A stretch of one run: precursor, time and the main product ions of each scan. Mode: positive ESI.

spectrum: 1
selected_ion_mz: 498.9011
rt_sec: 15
205.0680 = 15; 437.2377 = 31; 438.2366 = 14;
497.2349 = 1000

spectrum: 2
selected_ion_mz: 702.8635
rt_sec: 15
112.8971 = 138; 139.9157 = 151; 164.0321 = 99;
198.8631 = 179; 201.1210 = 132; 205.0688 = 1000;
220.0679 = 103; 254.8266 = 116; 256.8203 = 162;
258.8148 = 151; 281.8390 = 99; 286.7697 = 268;
401.8321 = 100; 481.2644 = 121; 538.1620 = 100

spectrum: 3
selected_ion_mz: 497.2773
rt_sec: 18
112.9093 = 6; 138.9201 = 6; 164.9433 = 12;
179.1059 = 5; 191.0936 = 6; 196.8807 = 7;
205.0914 = 8; 257.9724 = 10; 365.1373 = 6;
437.2729 = 122; 438.2696 = 24; 497.2771 = 1000

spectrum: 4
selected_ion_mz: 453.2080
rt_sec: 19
205.0656 = 79; 211.1027 = 63; 214.0059 = 44;
220.0611 = 36; 271.9619 = 40; 393.2067 = 127;
394.2095 = 58; 453.2072 = 1000

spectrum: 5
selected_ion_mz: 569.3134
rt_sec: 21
205.0693 = 125; 569.3146 = 1000

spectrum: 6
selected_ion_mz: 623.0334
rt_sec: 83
290.0306 = 227; 350.8835 = 234; 354.9524 = 244;
357.2216 = 227; 455.9836 = 448; 464.8958 = 217;
468.7309 = 271; 469.9117 = 268; 473.9838 = 221;
475.9941 = 394; 476.9495 = 227; 477.9884 = 659;
478.6934 = 214; 478.9891 = 294; 540.0006 = 548;
550.9636 = 207; 558.0125 = 535; 623.0364 = 1000

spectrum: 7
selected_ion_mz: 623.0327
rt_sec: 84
117.0574 = 160; 157.0481 = 254; 163.0462 = 165;
274.8990 = 186; 299.0497 = 155; 329.8885 = 177;
331.9540 = 196; 337.1057 = 148; 371.7898 = 182;
371.8275 = 157; 371.9782 = 182; 386.8022 = 189;
396.8407 = 235; 417.0151 = 172; 423.1566 = 157;
442.8012 = 208; 452.8384 = 160; 456.0007 = 232;
457.9877 = 157; 474.0073 = 145; 479.7921 = 169;
540.0145 = 809; 558.0253 = 145; 623.0304 = 1000

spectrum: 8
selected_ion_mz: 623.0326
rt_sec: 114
132.9944 = 370; 269.9558 = 572; 391.9698 = 364;
393.9671 = 827; 395.9916 = 572; 407.1219 = 335;
432.8633 = 422; 446.8770 = 428; 476.0268 = 399;
500.0134 = 532; 540.0137 = 1000; 558.0049 = 792

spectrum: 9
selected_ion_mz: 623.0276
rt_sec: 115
212.9165 = 279; 218.9456 = 256; 290.0714 = 231;
304.8749 = 192; 320.8528 = 320; 351.9716 = 288;
393.9776 = 317; 408.8150 = 308; 413.9718 = 324;
415.9695 = 208; 429.9313 = 343; 455.9883 = 359;
475.9979 = 256; 477.9882 = 333; 499.7934 = 202;
540.0084 = 1000; 558.0132 = 330; 560.0956 = 228;
623.0296 = 920

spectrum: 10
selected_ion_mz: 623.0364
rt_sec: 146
129.0975 = 226; 167.0378 = 332; 272.8502 = 240;
290.9241 = 212; 299.8502 = 209; 349.9572 = 247;
351.9680 = 272; 354.9330 = 311; 375.9215 = 279;
413.9774 = 300; 455.9940 = 233; 475.9944 = 209;
477.9987 = 251; 488.8044 = 216; 528.8464 = 261;
540.0042 = 710; 623.0376 = 1000

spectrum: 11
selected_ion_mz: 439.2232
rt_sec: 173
110.0730 = 126; 126.0516 = 57; 150.0648 = 64;
165.0751 = 72; 166.0936 = 84; 198.9650 = 75;
215.1376 = 152; 228.1256 = 56; 229.1567 = 70;
235.1132 = 103; 239.1076 = 79; 243.1285 = 53;
244.1692 = 75; 249.1019 = 84; 266.1307 = 59;
267.1058 = 224; 291.0859 = 57; 299.0403 = 57;
305.1284 = 64; 313.1577 = 62; 317.9171 = 77;
346.1418 = 55; 347.1259 = 79; 350.1423 = 82;
354.1696 = 235; 355.1300 = 67; 356.1405 = 120;
356.2285 = 68; 357.1480 = 79; 368.8878 = 64;
378.1335 = 54; 388.2169 = 62; 398.2885 = 56;
424.1383 = 114; 437.2341 = 1000; 437.2764 = 104

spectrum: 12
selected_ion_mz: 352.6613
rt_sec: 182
106.0654 = 315; 110.0743 = 120; 119.0532 = 105;
120.0887 = 104; 129.1038 = 56; 131.0737 = 65;
136.0751 = 238; 147.0401 = 65; 160.0429 = 201;
164.0547 = 140; 165.0654 = 131; 169.0961 = 61;
174.0551 = 76; 175.0801 = 57; 183.1492 = 64;
189.0475 = 111; 192.0492 = 69; 192.0941 = 70;
194.1006 = 59; 195.0843 = 57; 203.0248 = 78;
203.1011 = 59; 214.1063 = 59; 228.9798 = 98;
239.1157 = 98; 247.1283 = 76; 253.1667 = 58;
254.1048 = 66; 258.0986 = 167; 275.1273 = 315;
276.1360 = 56; 286.1442 = 63; 314.1368 = 131;
314.1906 = 122; 349.1868 = 143; 350.1859 = 1000

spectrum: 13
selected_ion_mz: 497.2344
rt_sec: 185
86.1019 = 71; 115.0911 = 93; 120.0804 = 169;
121.0843 = 93; 129.1136 = 97; 159.0909 = 92;
182.0768 = 92; 182.9958 = 80; 184.1145 = 77;
195.0812 = 114; 198.0625 = 78; 198.0874 = 68;
202.0818 = 114; 203.0414 = 86; 219.0818 = 100;
220.8869 = 86; 223.0863 = 83; 236.1722 = 96;
268.1381 = 140; 286.1541 = 141; 299.0394 = 104;
299.8993 = 69; 328.2009 = 78; 349.0739 = 114;
353.1154 = 70; 399.2323 = 248; 404.2577 = 77;
411.4705 = 84; 425.0701 = 78; 425.7143 = 83;
433.3166 = 79; 444.1934 = 125; 456.2963 = 68;
464.7370 = 111; 473.2797 = 79; 497.2382 = 1000

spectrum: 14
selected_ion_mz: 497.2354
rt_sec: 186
84.0458 = 79; 86.0984 = 83; 96.0816 = 78;
123.0997 = 81; 128.0695 = 78; 135.0659 = 63;
135.0858 = 66; 136.0777 = 134; 141.1016 = 73;
167.0951 = 66; 178.1327 = 66; 203.0670 = 82;
209.0889 = 145; 226.1551 = 69; 227.1112 = 69;
240.1446 = 124; 251.1178 = 107; 253.1244 = 77;
268.1451 = 158; 281.1617 = 71; 288.0975 = 74;
315.1662 = 71; 336.2155 = 77; 345.1899 = 76;
346.1633 = 63; 349.2002 = 124; 364.0907 = 65;
366.2050 = 88; 374.2532 = 67; 400.2021 = 69;
403.9896 = 65; 416.1661 = 63; 427.0988 = 75;
427.2416 = 67; 494.6984 = 69; 497.2344 = 1000

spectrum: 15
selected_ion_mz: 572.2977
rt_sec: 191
167.0809 = 25; 183.1482 = 28; 187.1098 = 30;
203.1022 = 31; 211.0723 = 27; 215.1345 = 28;
227.1038 = 44; 229.1519 = 180; 240.0972 = 30;
256.1691 = 23; 302.1692 = 26; 314.1754 = 23;
314.2582 = 27; 314.9251 = 31; 344.1504 = 38;
345.1770 = 24; 374.2302 = 26; 383.1839 = 25;
385.2053 = 27; 392.2132 = 25; 416.2011 = 23;
430.1216 = 24; 436.2126 = 28; 442.7588 = 24;
446.1368 = 26; 452.7380 = 36; 455.6941 = 23;
457.6934 = 24; 507.2575 = 76; 508.2646 = 40;
517.6104 = 25; 544.2919 = 23; 569.3127 = 1000;
569.3835 = 55; 569.4614 = 28; 570.3152 = 498

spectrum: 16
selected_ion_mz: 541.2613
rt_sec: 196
111.0921 = 31; 120.0829 = 47; 122.0716 = 39;
159.0976 = 37; 183.0897 = 26; 203.1085 = 33;
216.1020 = 32; 221.1274 = 30; 231.1244 = 43;
235.0939 = 35; 259.0923 = 26; 260.1596 = 28;
286.1669 = 31; 293.9133 = 34; 296.1584 = 25;
303.1115 = 32; 314.0899 = 41; 341.9182 = 33;
370.0628 = 25; 372.6825 = 27; 377.9053 = 26;
378.0823 = 33; 381.0681 = 30; 393.1523 = 36;
401.7081 = 28; 411.1637 = 32; 415.1042 = 40;
440.1674 = 31; 443.0594 = 26; 459.1692 = 27;
472.1928 = 30; 476.3129 = 26; 494.2728 = 25;
497.2261 = 25; 504.1313 = 25; 541.2598 = 1000

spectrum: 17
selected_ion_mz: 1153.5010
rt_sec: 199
229.1473 = 38; 261.0700 = 42; 279.1895 = 37;
413.2055 = 29; 420.1702 = 29; 464.2664 = 26;
479.2171 = 38; 511.1826 = 31; 572.2937 = 33;
578.3200 = 32; 591.2625 = 35; 645.3000 = 42;
660.3892 = 27; 689.2582 = 34; 735.3964 = 26;
758.3967 = 38; 775.2725 = 27; 800.4980 = 33;
825.3414 = 29; 855.3342 = 30; 888.1716 = 27;
933.9256 = 33; 941.3253 = 70; 942.3436 = 29;
970.4415 = 30; 974.1010 = 28; 985.6314 = 28;
988.4077 = 30; 988.5859 = 36; 996.0101 = 28;
1014.0916 = 40; 1030.4869 = 34; 1070.1902 = 27;
1135.6533 = 30; 1150.6125 = 30; 1153.5048 = 1000

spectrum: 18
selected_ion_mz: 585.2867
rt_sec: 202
86.1022 = 95; 129.0997 = 51; 153.0983 = 41;
167.0414 = 42; 187.1062 = 55; 205.0990 = 49;
209.0911 = 78; 214.0927 = 44; 226.1307 = 60;
226.1551 = 46; 227.1714 = 45; 228.1748 = 42;
241.1290 = 60; 246.1785 = 44; 248.1510 = 58;
293.1087 = 47; 311.1780 = 47; 313.1108 = 45;
325.1876 = 43; 326.2426 = 54; 361.1106 = 56;
361.2251 = 54; 371.2213 = 54; 379.9153 = 45;
389.6949 = 50; 420.1508 = 43; 428.1723 = 74;
438.1673 = 49; 457.2159 = 48; 474.2493 = 42;
493.1940 = 50; 517.0168 = 58; 536.2352 = 43;
541.2493 = 69; 551.2469 = 58; 585.2845 = 1000

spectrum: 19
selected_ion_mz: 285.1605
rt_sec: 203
97.1023 = 50; 109.1027 = 84; 110.0709 = 47;
116.0715 = 50; 127.1110 = 114; 133.0896 = 50;
137.9625 = 34; 144.1359 = 61; 170.9724 = 46;
184.1700 = 1000; 184.2154 = 48; 185.1764 = 80;
197.1642 = 49; 199.0725 = 42; 204.0408 = 47;
223.1531 = 41; 243.1000 = 45; 264.9383 = 47

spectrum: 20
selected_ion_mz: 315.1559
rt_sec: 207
120.0835 = 93; 126.0447 = 125; 128.0939 = 103;
129.1070 = 185; 130.0680 = 180; 131.0789 = 90;
133.0850 = 185; 134.0978 = 98; 136.0786 = 92;
137.0802 = 91; 149.0644 = 117; 157.0786 = 92;
164.9835 = 96; 166.0820 = 91; 181.0369 = 99;
182.0909 = 98; 183.0864 = 144; 187.0900 = 90;
188.0741 = 118; 196.0839 = 172; 197.0892 = 94;
207.0520 = 94; 218.1069 = 180; 231.1245 = 121;
233.0774 = 110; 233.1324 = 98; 240.1141 = 114;
242.8601 = 106; 249.1169 = 170; 251.0811 = 171;
270.1904 = 150; 271.1399 = 143; 277.0976 = 335;
293.1420 = 279; 303.1271 = 112; 315.1549 = 1000

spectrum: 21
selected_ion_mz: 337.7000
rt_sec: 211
110.0711 = 1000; 120.0842 = 885; 129.1068 = 483;
133.0847 = 440; 156.0785 = 579; 156.1032 = 579;
167.0209 = 397; 174.0714 = 546; 177.1096 = 560;
183.0822 = 589; 183.1482 = 397; 186.1297 = 469;
197.9672 = 517; 202.9922 = 479; 220.1046 = 536;
225.1270 = 483; 233.0640 = 656; 239.1173 = 416;
240.1054 = 445; 271.1179 = 565; 272.1520 = 445;
274.1387 = 608; 277.1009 = 622; 282.0955 = 392;
293.1422 = 813; 298.9372 = 411; 310.0521 = 474;
313.1930 = 613; 315.1591 = 948; 315.6574 = 522;
321.1233 = 411

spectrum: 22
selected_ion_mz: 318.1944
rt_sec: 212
102.0684 = 233; 125.0594 = 144; 130.0845 = 125;
131.0624 = 218; 132.0366 = 171; 133.0859 = 281;
135.1044 = 127; 136.9353 = 128; 142.0665 = 176;
146.0600 = 360; 151.1100 = 162; 159.0925 = 1000;
166.0580 = 135; 166.9750 = 115; 174.0649 = 164;
177.0927 = 140; 178.0434 = 135; 183.1243 = 167;
188.0699 = 214; 188.0879 = 167; 188.9539 = 120;
205.1086 = 145; 225.0672 = 122; 225.1030 = 318;
237.1364 = 157; 246.1732 = 150; 257.0790 = 203;
266.2142 = 226; 271.1112 = 137; 315.6634 = 135

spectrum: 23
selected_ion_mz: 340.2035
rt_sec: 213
97.0541 = 431; 106.0670 = 406; 119.0481 = 472;
120.0821 = 787; 133.0870 = 975; 136.0764 = 944;
149.0930 = 482; 154.9611 = 411; 172.0935 = 487;
176.0215 = 416; 176.0430 = 462; 183.1143 = 1000;
194.9235 = 376; 197.1268 = 888; 226.0673 = 386;
237.1244 = 523; 251.0760 = 462; 251.1533 = 731;
252.1649 = 482; 265.1199 = 568; 266.1280 = 553;
266.1533 = 365; 273.9321 = 680; 278.9807 = 431;
281.0956 = 442; 293.1467 = 416; 294.1522 = 477;
297.0331 = 523; 303.1471 = 701; 305.2302 = 502;
314.1138 = 391; 325.0654 = 431; 330.0885 = 452;
337.6659 = 680; 337.9712 = 437; 338.1749 = 477

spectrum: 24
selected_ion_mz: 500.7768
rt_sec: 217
130.1062 = 90; 131.0831 = 120; 157.0981 = 129;
158.9946 = 90; 159.0934 = 740; 173.1289 = 1000;
174.1339 = 115; 185.0975 = 211; 201.1282 = 198;
202.1263 = 137; 215.1381 = 701; 216.1400 = 123;
239.1215 = 99; 240.1248 = 97; 257.1471 = 137;
258.1426 = 111; 272.1679 = 100; 284.1671 = 166;
298.1535 = 259; 315.1889 = 94; 322.0987 = 107;
329.1686 = 104; 372.2177 = 126; 374.2367 = 91;
382.2101 = 233; 384.1921 = 114; 393.6680 = 119;
398.1442 = 120; 398.7324 = 125; 399.0156 = 95;
400.2151 = 144; 400.7083 = 150; 438.1510 = 126;
457.2715 = 101; 458.2040 = 95; 486.2567 = 398

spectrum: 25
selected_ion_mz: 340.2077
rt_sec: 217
89.0622 = 707; 117.0967 = 395; 120.0761 = 390;
124.0398 = 463; 128.0517 = 576; 132.0908 = 434;
133.0879 = 751; 157.1093 = 375; 167.1071 = 405;
177.1138 = 1000; 179.1434 = 419; 184.0726 = 424;
201.1708 = 576; 208.0571 = 424; 211.1185 = 488;
225.8846 = 429; 236.1774 = 415; 238.1305 = 415;
240.1142 = 419; 246.9816 = 424; 253.1686 = 463;
254.1611 = 781; 255.1430 = 810; 259.1103 = 497;
263.1041 = 458; 267.1905 = 424; 306.1427 = 444;
309.1529 = 536; 321.2573 = 522; 332.1931 = 790;
337.6703 = 1000; 338.1668 = 366

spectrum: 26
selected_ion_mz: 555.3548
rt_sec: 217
68.9847 = 40; 86.0981 = 63; 120.0814 = 69;
129.1026 = 144; 147.1096 = 79; 157.1080 = 82;
157.1368 = 50; 173.0932 = 40; 197.1256 = 47;
218.1490 = 95; 229.1527 = 52; 258.1439 = 136;
267.0972 = 42; 288.1611 = 44; 295.1711 = 77;
296.1725 = 84; 297.1552 = 54; 325.1507 = 105;
326.1506 = 64; 332.1129 = 45; 386.6589 = 45;
390.2457 = 58; 395.1989 = 42; 414.0932 = 48;
442.2810 = 47; 458.2064 = 41; 460.2738 = 43;
474.8656 = 41; 496.3655 = 114; 497.3602 = 81;
498.7054 = 56; 512.2399 = 41; 519.8895 = 47;
546.2508 = 54; 546.3453 = 73; 555.3571 = 1000

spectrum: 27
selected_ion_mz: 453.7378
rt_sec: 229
88.0414 = 122; 120.0821 = 190; 143.0448 = 141;
173.1290 = 1000; 174.1349 = 166; 175.1159 = 148;
184.0723 = 298; 185.0551 = 139; 201.1221 = 153;
202.0814 = 551; 213.0521 = 105; 229.1502 = 167;
230.0774 = 535; 237.1317 = 191; 239.0973 = 108;
249.1216 = 130; 254.1627 = 184; 271.1756 = 111;
277.1205 = 121; 281.1115 = 190; 284.1286 = 106;
287.1372 = 102; 288.1990 = 197; 304.1599 = 244;
323.1721 = 110; 325.1621 = 119; 343.1588 = 105;
351.6974 = 228; 352.7076 = 151; 384.2034 = 176;
386.1711 = 234; 401.2288 = 145; 417.2462 = 618;
418.2461 = 129; 449.2335 = 135; 451.2273 = 394

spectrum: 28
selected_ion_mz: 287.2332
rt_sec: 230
109.1023 = 107; 127.1135 = 421; 131.0023 = 49;
136.9347 = 28; 144.0141 = 27; 152.0698 = 34;
156.1372 = 41; 184.1702 = 1000; 185.1736 = 175;
185.2027 = 35; 186.1826 = 33; 202.0440 = 44;
217.0021 = 31

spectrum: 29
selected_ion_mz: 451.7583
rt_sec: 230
86.0986 = 91; 87.0543 = 45; 120.0825 = 48;
128.1063 = 54; 173.1296 = 1000; 174.1328 = 76;
175.1197 = 41; 185.1019 = 164; 187.1084 = 40;
201.1256 = 139; 202.0836 = 29; 202.1199 = 31;
230.0737 = 42; 237.1379 = 75; 254.1628 = 277;
255.1638 = 42; 288.2066 = 34; 293.1617 = 54;
302.1683 = 87; 303.1768 = 35; 332.1765 = 30;
342.7020 = 88; 351.6979 = 190; 352.2149 = 56;
357.2141 = 35; 359.2105 = 37; 373.2332 = 74;
384.1925 = 33; 384.2315 = 43; 401.2271 = 164;
402.2377 = 83; 439.1166 = 32; 449.2362 = 81

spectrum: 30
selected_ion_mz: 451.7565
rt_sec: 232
86.0987 = 72; 87.0561 = 36; 120.0816 = 45;
157.1083 = 43; 173.1297 = 1000; 174.1305 = 53;
183.1173 = 41; 185.0996 = 105; 187.1170 = 38;
195.1187 = 56; 201.1232 = 192; 212.1440 = 40;
217.1359 = 58; 229.1508 = 34; 231.1405 = 39;
236.1648 = 35; 237.1351 = 100; 254.1575 = 122;
279.1609 = 40; 293.1604 = 81; 302.1726 = 90;
304.9885 = 37; 342.6911 = 54; 351.6938 = 203;
352.2026 = 108; 356.1283 = 39; 356.2068 = 49;
373.2330 = 97; 374.2435 = 41; 384.2117 = 71;
385.1982 = 61; 387.2109 = 70; 393.3005 = 35;
401.2328 = 182; 402.2381 = 55; 449.2359 = 36

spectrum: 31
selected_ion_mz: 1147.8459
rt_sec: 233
211.2418 = 34; 287.2257 = 47; 323.1757 = 38;
453.2456 = 51; 735.4202 = 39; 747.9016 = 55;
769.9155 = 35; 795.3713 = 32; 846.8320 = 72;
900.3768 = 41; 907.1169 = 34; 953.5876 = 38;
1033.9491 = 64; 1036.6884 = 41; 1049.4211 = 45;
1069.6941 = 38; 1080.6006 = 72; 1087.2943 = 38;
1100.0883 = 47; 1106.3336 = 38; 1122.2202 = 51;
1123.9178 = 37; 1137.1304 = 38; 1142.6953 = 52;
1147.8540 = 1000

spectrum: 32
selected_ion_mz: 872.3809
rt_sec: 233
279.1309 = 107; 313.1707 = 58; 415.2566 = 67;
506.1816 = 82; 509.1704 = 62; 689.5240 = 106;
721.3752 = 101; 731.3521 = 62; 759.1070 = 76;
774.5660 = 61; 775.3456 = 66; 807.1285 = 70;
808.9127 = 63; 819.3199 = 60; 827.4330 = 73;
836.2711 = 76; 843.1224 = 144; 851.3248 = 61;
852.9056 = 111; 860.8726 = 129; 861.1487 = 163;
861.6194 = 192; 861.8702 = 124; 862.3859 = 69;
866.8469 = 76; 867.0832 = 79; 869.3813 = 117;
869.8555 = 78; 869.9216 = 59; 870.3939 = 131;
870.5945 = 92; 870.8740 = 173; 872.3826 = 1000

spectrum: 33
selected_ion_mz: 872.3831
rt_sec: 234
627.3230 = 17; 740.8905 = 15; 772.2753 = 20;
794.0969 = 14; 801.7597 = 15; 843.3851 = 20;
843.6302 = 29; 843.9381 = 15; 844.1503 = 21;
844.4023 = 32; 856.8701 = 22; 859.8738 = 21;
860.1255 = 18; 860.8978 = 17; 861.1227 = 24;
861.3730 = 27; 861.6465 = 31; 861.8973 = 33;
862.9130 = 14; 863.8086 = 15; 865.0872 = 14;
866.8852 = 31; 867.6288 = 14; 867.8569 = 14;
868.3693 = 17; 869.0998 = 19; 869.1920 = 13;
869.3773 = 32; 869.6304 = 24; 869.8576 = 35;
870.3817 = 48; 870.6406 = 24; 870.8638 = 30;
872.3823 = 1000

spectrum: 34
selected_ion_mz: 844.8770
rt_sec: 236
839.3710 = 10; 843.1246 = 559; 843.3738 = 1000;
844.8743 = 58

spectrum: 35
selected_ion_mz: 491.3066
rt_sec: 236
102.0569 = 232; 120.0807 = 219; 129.0996 = 119;
130.0603 = 119; 155.0807 = 142; 157.1143 = 133;
180.0425 = 122; 203.1368 = 1000; 217.1500 = 141;
226.1224 = 133; 231.1273 = 123; 256.1223 = 149;
256.2061 = 119; 263.1389 = 390; 270.1494 = 120;
279.1679 = 180; 281.0823 = 151; 284.1254 = 817;
286.1358 = 142; 302.1553 = 135; 321.1736 = 149;
325.7153 = 162; 334.7383 = 127; 349.1165 = 135;
357.1219 = 149; 370.7217 = 120; 383.2770 = 220;
390.2406 = 188; 397.2141 = 350; 400.1486 = 151;
440.2225 = 118; 468.3708 = 549; 468.4294 = 135;
468.7859 = 138; 469.3732 = 212; 473.1806 = 126

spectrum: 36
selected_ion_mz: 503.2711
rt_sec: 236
86.0950 = 222; 87.0538 = 222; 104.0628 = 227;
129.1065 = 317; 141.1012 = 267; 183.1223 = 308;
187.1056 = 535; 187.1422 = 304; 197.0918 = 289;
201.1248 = 879; 201.1931 = 256; 202.0836 = 385;
202.1240 = 379; 214.1167 = 346; 217.0807 = 220;
229.1416 = 249; 230.0812 = 535; 263.1425 = 485;
265.0352 = 293; 278.1555 = 308; 288.2027 = 231;
298.1353 = 469; 301.1503 = 222; 329.1456 = 1000;
342.0941 = 249; 382.2019 = 249; 397.2087 = 742;
403.2221 = 227; 414.2353 = 234; 417.2502 = 711;
418.2489 = 234; 442.2284 = 260; 445.6679 = 251;
451.2255 = 652; 486.6811 = 247; 493.7879 = 319

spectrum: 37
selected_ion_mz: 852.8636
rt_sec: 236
215.1335 = 79; 455.2735 = 80; 656.7280 = 80;
685.7354 = 72; 721.3540 = 79; 721.8632 = 95;
758.0468 = 72; 792.8662 = 73; 794.8337 = 86;
800.8442 = 82; 803.8322 = 76; 820.3530 = 80;
835.3520 = 94; 837.2697 = 73; 842.1017 = 77;
843.1215 = 86; 843.1664 = 73; 843.2225 = 88;
843.3717 = 656; 843.6263 = 1000; 843.8731 = 338;
843.9294 = 120; 844.1340 = 142; 844.3468 = 135;
844.6392 = 93; 844.9023 = 195; 845.1295 = 77;
846.3712 = 101; 848.8836 = 151; 849.1245 = 142;
849.3728 = 104; 849.6138 = 178; 850.0269 = 76;
850.4446 = 93; 850.9598 = 73; 852.8671 = 310

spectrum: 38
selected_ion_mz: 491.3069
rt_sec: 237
84.0472 = 135; 102.0572 = 103; 120.0819 = 129;
155.0823 = 645; 187.1049 = 101; 197.1288 = 167;
201.1230 = 159; 203.1427 = 1000; 204.1404 = 111;
216.1410 = 99; 225.1780 = 101; 247.1481 = 114;
256.1274 = 349; 257.1303 = 161; 284.1230 = 788;
284.9851 = 113; 285.1310 = 123; 325.7208 = 142;
351.1930 = 157; 355.2802 = 232; 369.2093 = 147;
376.2621 = 128; 383.2759 = 496; 384.2823 = 113;
390.2418 = 383; 397.2074 = 188; 450.8871 = 116;
468.2322 = 101; 468.3663 = 869; 469.3634 = 123;
479.3263 = 103; 480.3469 = 167; 482.8101 = 118;
485.0344 = 101; 486.2629 = 281; 487.2652 = 101

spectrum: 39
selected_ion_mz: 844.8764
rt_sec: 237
719.3296 = 11; 796.4225 = 10; 816.3770 = 12;
838.8624 = 16; 839.1220 = 18; 843.1248 = 480;
843.3751 = 1000; 844.8766 = 69

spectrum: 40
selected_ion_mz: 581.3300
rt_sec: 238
84.0826 = 175; 129.1042 = 110; 180.1046 = 94;
186.1285 = 141; 205.1391 = 139; 241.0701 = 99;
243.1553 = 102; 279.1706 = 102; 337.1100 = 97;
359.7483 = 104; 366.2554 = 97; 386.1675 = 102;
407.7247 = 94; 426.2137 = 97; 445.2645 = 97;
450.8650 = 93; 457.2550 = 96; 468.5135 = 99;
476.1241 = 97; 482.5510 = 148; 492.2663 = 96;
493.3576 = 97; 502.9272 = 103; 508.7511 = 108;
509.7826 = 125; 515.2478 = 133; 522.9741 = 99;
524.7161 = 96; 532.3045 = 122; 537.6326 = 120;
541.6149 = 110; 546.2817 = 125; 556.7750 = 100;
575.6515 = 203; 578.3315 = 104; 581.3302 = 1000

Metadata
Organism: Homo sapiens
MS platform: maXis
Clinical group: cystic fibrosis
Material: sputum
Extract: ethyl acetate and methanol
Method: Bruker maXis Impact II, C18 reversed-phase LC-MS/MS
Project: Longitudinal CF Sputum Samples
